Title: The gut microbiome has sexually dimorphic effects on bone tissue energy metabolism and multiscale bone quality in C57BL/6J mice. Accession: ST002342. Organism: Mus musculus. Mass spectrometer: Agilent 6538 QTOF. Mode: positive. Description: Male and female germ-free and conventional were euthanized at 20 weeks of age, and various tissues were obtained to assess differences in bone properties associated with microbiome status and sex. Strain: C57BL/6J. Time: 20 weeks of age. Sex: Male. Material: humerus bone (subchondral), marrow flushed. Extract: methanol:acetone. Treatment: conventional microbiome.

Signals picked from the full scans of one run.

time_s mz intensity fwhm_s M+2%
809 126.997 1.5e3 69 -
811 102.127 1.5e3 27 -
811 123.007 9.5e2 49 -
812 120.964 2.3e3 7 -
813 217.103 3.6e3 57 -
813 126.961 2.1e3 15 -
813 301.134 1.9e3 38 -
813 197.910 1.1e3 26 -
815 137.102 2.4e3 14 -
815 285.271 2.0e3 61 -
816 204.884 1.6e3 54 -
816 161.977 1.2e3 27 -
816 120.078 1.0e3 16 -
817 158.946 8.8e2 12 -
819 120.968 2.2e3 10 -
822 137.106 2.4e3 10 -
822 305.154 2.2e3 45 -
822 241.877 1.4e3 29 -
823 100.939 1.1e3 8 -
824 114.955 2.0e3 40 -
824 282.897 1.0e3 10 -
826 231.900 1.8e3 15 -
826 1221.975 1.4e3 136 -
826 652.157 1.3e3 5 -
826 148.110 1.3e3 10 -
826 166.128 1.2e3 11 -
827 214.136 2.1e3 99 -
827 102.127 1.3e3 10 -
827 547.132 1.3e3 7 -
827 109.987 8.6e2 12 -
828 124.959 3.4e3 12 -
828 110.067 1.7e3 64 -
828 437.190 6.8e2 14 -
830 137.958 2.3e3 23 -
830 250.174 1.2e3 12 -
830 295.188 9.9e2 11 -
831 126.961 2.6e3 25 -
831 305.148 1.5e3 19 -
832 217.097 4.1e3 59 -
832 137.102 2.7e3 8 -
832 554.634 9.0e2 11 -
834 160.176 1.2e3 26 -
835 201.883 1.4e3 11 -
835 111.943 1.4e3 20 -
837 141.957 1.7e3 8 -
837 288.918 1.4e3 19 -
838 220.932 1.4e3 67 -
839 285.276 2.0e3 18 -
839 162.123 1.1e3 7 -
841 244.910 1.8e3 10 -
841 139.002 1.1e3 34 -
841 139.100 1.0e3 14 -
841 193.991 9.4e2 19 -
842 561.807 1.6e3 8 -
843 123.050 1.8e3 11 -
843 212.140 1.7e3 60 -
843 218.915 1.5e3 12 -
845 138.994 1.3e3 26 -
845 198.909 1.1e3 18 -
846 108.961 2.5e3 11 -
846 141.953 2.1e3 27 -
846 120.078 1.1e3 27 -
847 137.106 2.4e3 15 -
847 569.309 1.9e3 10 -
847 116.992 1.0e3 22 -
847 172.089 1.0e3 12 -
849 102.937 1.3e3 20 -
850 240.953 1.2e3 18 -
850 110.974 9.6e2 10 -
852 569.143 1.5e3 7 -
852 110.056 1.3e3 15 -
852 288.918 1.3e3 11 -
852 369.345 1.1e3 11 -
852 175.118 8.9e2 8 -
852 226.152 8.8e2 16 -
853 217.103 3.4e3 18 -
853 353.263 2.5e3 236 -
853 140.915 1.2e3 10 -
854 226.901 1.6e3 159 -
856 143.995 2.5e3 40 -
856 137.962 2.1e3 41 -
856 102.053 1.4e3 29 -
856 105.940 1.4e3 16 -
856 215.119 1.2e3 10 -
856 1521.950 8.5e2 34 -
857 116.973 1.7e3 20 -
857 215.083 1.2e3 7 -
858 137.106 2.6e3 19 -
858 256.902 1.2e3 20 -
858 258.247 8.1e2 25 -
861 137.102 3.1e3 26 -
861 116.928 1.8e3 116 -
861 576.484 1.7e3 10 -
861 282.897 7.0e2 12 -
862 128.948 1.3e3 29 -
862 123.154 8.1e2 11 -
864 195.909 1.2e3 12 -
864 583.982 1.1e3 12 -
864 110.067 1.1e3 15 -
864 126.089 1.0e3 14 -
865 198.909 1.5e3 18 -
865 124.152 1.5e3 38 -
865 143.991 1.4e3 10 -
867 161.981 1.0e3 8 -
868 132.899 1.2e3 45 -
868 295.188 9.4e2 18 -
869 123.007 7.8e2 16 -
869 347.125 7.6e2 11 -
869 289.155 7.2e2 12 -
871 111.940 1.9e3 78 -
871 132.063 1.6e3 74 -
871 220.927 1.5e3 10 -
871 132.099 1.3e3 56 -
871 110.974 1.2e3 11 -
872 205.905 1.9e3 154 -
873 141.957 2.4e3 14 -
875 100.939 1.2e3 8 -
875 214.136 9.8e2 10 -
875 276.886 9.2e2 14 -
876 305.148 1.2e3 14 -
876 126.997 1.2e3 10 -
879 591.325 9.7e2 7 -
880 143.995 1.9e3 26 -
880 102.951 1.6e3 64 -
880 201.883 8.3e2 10 -
882 138.097 7.0e3 26 -
882 108.961 1.9e3 10 -
882 148.093 1.0e3 10 -
883 289.119 1.2e3 35 -
883 250.174 1.0e3 12 -
884 285.271 2.0e3 23 -
884 231.900 1.5e3 12 -
884 267.113 9.6e2 14 -
886 162.123 1.6e3 44 -
886 117.931 1.3e3 14 -
886 148.105 1.2e3 11 -
888 141.953 2.2e3 40 -
888 114.951 2.1e3 11 -
888 301.134 1.7e3 23 -
888 214.136 1.3e3 11 -
888 425.210 1.1e3 31 -
888 125.960 1.1e3 11 -
888 243.936 1.1e3 30 -
888 218.915 1.0e3 40 -
888 158.959 9.5e2 8 -
888 109.987 9.0e2 15 -
888 195.909 7.9e2 16 -
890 134.940 1.2e3 15 -
891 126.965 1.6e3 14 -
891 324.886 1.4e3 22 -
894 110.067 1.3e3 18 -
894 218.910 1.1e3 12 -
895 110.945 1.4e3 8 -
895 197.910 8.0e2 16 -
895 276.886 7.5e2 8 -
896 137.106 2.8e3 31 -
896 118.907 1.3e3 12 -
896 193.972 1.2e3 19 -
896 212.140 1.2e3 11 -
898 137.962 2.3e3 45 -
898 164.925 1.8e3 46 -
898 204.884 1.6e3 5 -
898 166.128 1.2e3 22 -
898 240.953 1.2e3 61 -
898 162.912 1.0e3 15 -
899 161.981 1.1e3 14 -
901 381.291 1.5e3 83 -
901 100.074 1.1e3 22 -
902 111.943 1.4e3 19 -
902 164.992 7.9e2 15 -
903 123.054 2.1e3 89 -
903 425.210 1.0e3 8 -
905 285.276 2.0e3 22 -
905 288.918 1.4e3 41 -
905 126.997 1.2e3 11 -
906 150.123 2.3e3 56 -
907 276.881 1.2e3 15 -
909 123.007 1.1e3 18 -
910 126.124 2.4e3 15 -
910 102.937 1.7e3 52 -
910 100.939 1.6e3 20 -
910 162.916 1.5e3 64 -
910 126.062 8.6e2 15 -
911 124.959 2.3e3 10 -
913 217.103 3.5e3 12 -
914 126.965 1.6e3 15 -
914 128.948 1.2e3 23 -
916 102.053 1.4e3 42 -
916 176.926 8.7e2 8 -
917 288.918 1.5e3 23 -
917 124.152 1.2e3 8 -
917 297.164 9.0e2 19 -
917 291.187 8.4e2 10 -
918 114.914 1.6e3 34 -
918 215.119 1.1e3 20 -
920 111.940 1.6e3 59 -
920 134.093 1.3e3 61 -
921 120.964 2.5e3 25 -
921 305.154 1.5e3 41 -
921 256.902 1.4e3 50 -
922 1221.977 1.5e3 57 -
922 106.062 1.5e3 206 -
922 109.099 9.5e2 11 -
922 148.906 8.4e2 20 -
924 138.101 6.3e3 11 -
924 105.940 1.6e3 11 -
925 168.946 1.7e3 16 -
925 1243.956 1.4e3 147 -
926 245.106 1.1e3 11 -
926 215.083 1.1e3 23 -
926 218.915 1.0e3 10 -
926 425.210 8.8e2 14 -
928 285.271 1.6e3 15 -
928 102.127 1.5e3 23 -
928 262.918 1.1e3 35 -
928 114.088 1.0e3 14 -
928 243.882 6.8e2 10 -
929 142.945 1.6e3 15 -
929 132.099 1.6e3 52 -
929 164.992 1.4e3 14 -
929 120.078 1.1e3 37 -
931 114.955 1.7e3 15 -
931 100.074 1.4e3 29 -
932 116.973 1.6e3 25 -
932 267.119 1.2e3 10 -
932 305.239 7.5e2 10 -
933 301.134 1.4e3 30 -
933 239.234 1.3e3 18 -
933 124.148 1.0e3 27 -
933 139.104 1.0e3 26 -
935 276.886 9.3e2 26 -
936 285.276 2.1e3 37 -
936 139.002 1.4e3 11 -
936 102.937 1.3e3 8 -
936 220.927 1.3e3 10 -
936 110.056 1.2e3 27 -
936 116.992 1.0e3 11 -
936 109.987 9.3e2 41 -
937 110.067 1.4e3 38 -
937 212.140 1.1e3 7 -
939 259.108 1.1e3 12 -
939 288.912 1.0e3 18 -
939 250.174 8.6e2 23 -
940 176.926 1.3e3 30 -
940 290.938 1.2e3 23 -
940 130.982 1.1e3 26 -
941 300.910 1.3e3 46 -
941 161.977 1.0e3 12 -
943 123.050 1.5e3 11 -
943 126.997 1.2e3 35 -
943 123.007 6.9e2 14 -
944 138.097 7.1e3 41 -
944 288.918 1.4e3 7 -
944 158.946 9.5e2 10 -
946 137.958 2.2e3 22 -
946 138.994 2.2e3 80 -
946 152.115 1.3e3 27 -
946 267.113 1.1e3 12 -
946 132.899 1.0e3 10 -
947 285.271 2.5e3 10 -
947 134.988 1.4e3 22 -
947 305.239 1.3e3 7 -
947 133.004 1.0e3 11 -
948 126.957 1.2e3 15 -
948 142.945 1.1e3 8 -
950 148.110 1.2e3 34 -
950 265.881 9.4e2 8 -
952 297.164 1.6e3 31 -
954 245.095 1.6e3 135 -
954 193.991 1.3e3 19 -
954 120.078 1.1e3 22 -
955 120.964 3.0e3 25 -
955 224.909 1.5e3 15 -
955 134.940 1.4e3 26 -
955 288.912 1.1e3 10 -
955 262.918 9.9e2 12 -
956 137.000 2.1e3 11 -
958 321.236 9.0e2 10 -
959 158.972 1.8e3 71 -
959 162.916 1.4e3 16 -
959 164.925 1.4e3 38 -
959 143.991 1.3e3 16 -
959 161.977 1.3e3 15 -
959 116.992 1.3e3 19 -
959 282.902 1.2e3 18 -
959 126.062 1.1e3 22 -
959 166.128 1.1e3 15 -
961 137.962 2.1e3 35 -
961 214.136 1.4e3 101 -
962 100.939 1.4e3 11 -
962 130.922 1.1e3 8 -
962 110.974 1.0e3 8 -
963 130.982 1.3e3 12 -
965 114.951 2.2e3 22 -
965 142.945 1.6e3 15 -
965 110.067 1.4e3 31 -
965 1521.950 1.2e3 117 -
966 137.102 1.9e3 23 -
966 158.959 1.4e3 45 -
966 110.056 1.2e3 10 -
969 143.995 2.1e3 22 -
969 301.134 1.9e3 98 -
969 168.951 1.5e3 7 -
969 420.839 1.3e3 11 -
969 300.910 1.2e3 35 -
969 231.249 1.1e3 10 -
969 126.997 9.6e2 12 -
970 295.188 1.3e3 35 -
971 105.940 2.0e3 33 -
971 134.093 1.2e3 14 -
973 218.915 1.5e3 48 -
973 212.140 1.3e3 26 -
973 148.110 1.2e3 19 -
973 152.115 1.1e3 10 -
974 117.931 1.4e3 12 -
974 204.884 1.3e3 40 -
975 138.101 5.4e3 12 -
975 1521.959 1.0e3 10 -
975 256.902 8.9e2 10 -
977 288.918 1.3e3 37 -
978 102.053 1.5e3 22 -
981 161.981 1.8e3 22 -
981 110.956 9.7e2 10 -
982 217.103 3.8e3 38 -
982 114.955 2.0e3 22 -
982 267.113 1.4e3 15 -
984 123.962 2.8e3 64 -
984 120.964 2.6e3 23 -
985 120.078 1.2e3 20 -
986 114.914 1.3e3 49 -
986 425.210 1.2e3 38 -
986 149.042 1.1e3 12 -
988 143.991 1.5e3 16 -
990 226.901 1.7e3 34 -
990 121.086 9.0e2 19 -
992 158.972 2.2e3 22 -
992 161.977 1.9e3 22 -
992 134.988 1.5e3 14 -
992 305.154 1.4e3 23 -
992 146.077 1.3e3 8 -
993 102.951 1.3e3 14 -
993 218.915 9.6e2 7 -
995 138.961 1.1e3 22 -
995 297.164 9.5e2 11 -
996 158.976 1.9e3 10 -
996 134.940 1.3e3 29 -
996 110.056 1.3e3 16 -
997 231.905 2.4e3 37 -
997 130.982 1.9e3 11 -
997 226.906 1.5e3 14 -
997 160.176 1.2e3 53 -
999 162.123 1.0e3 19 -
1000 137.102 2.4e3 27 -
1000 102.127 1.4e3 23 -
1000 266.954 9.9e2 10 -
1001 118.907 1.4e3 16 -
1001 109.099 1.0e3 12 -
1003 288.918 1.4e3 40 -
1003 342.231 1.3e3 8 -
1004 105.940 2.0e3 19 -
1004 193.991 1.3e3 12 -
1004 276.886 1.2e3 26 -
1005 138.097 4.9e3 60 -
1005 110.956 1.3e3 18 -
1005 215.119 1.2e3 18 -
1007 217.097 3.5e3 37 -
1007 143.991 1.5e3 12 -
1007 110.067 1.1e3 20 -
1007 130.978 1.1e3 22 -
1010 198.909 1.8e3 26 -
1010 133.004 1.7e3 22 -
1011 285.276 2.9e3 12 -
1011 245.095 1.3e3 33 -
1012 100.074 1.1e3 29 -
1014 220.932 1.9e3 45 -
1014 158.959 1.8e3 89 -
1014 158.972 1.8e3 19 -
1014 226.901 1.7e3 16 -
1014 158.946 1.3e3 29 -
1015 353.263 2.4e3 64 -
1015 142.970 2.4e3 19 -
1015 289.119 9.6e2 11 -
1016 114.951 2.3e3 12 -
1016 270.912 1.4e3 69 -
1016 250.174 1.0e3 19 -
1016 114.088 9.5e2 11 -
1016 118.991 8.8e2 14 -
1018 110.970 1.4e3 19 -
1018 1521.949 1.2e3 91 -
1020 105.940 1.9e3 12 -
1020 120.949 1.8e3 20 -
1020 113.939 1.3e3 14 -
1020 300.910 1.2e3 10 -
1020 369.345 9.0e2 12 -
1022 244.915 3.8e3 308 -
1022 220.932 1.5e3 16 -
1022 201.883 1.2e3 7 -
1023 126.062 1.4e3 33 -
1025 239.234 1.5e3 7 -
1025 111.940 1.3e3 12 -
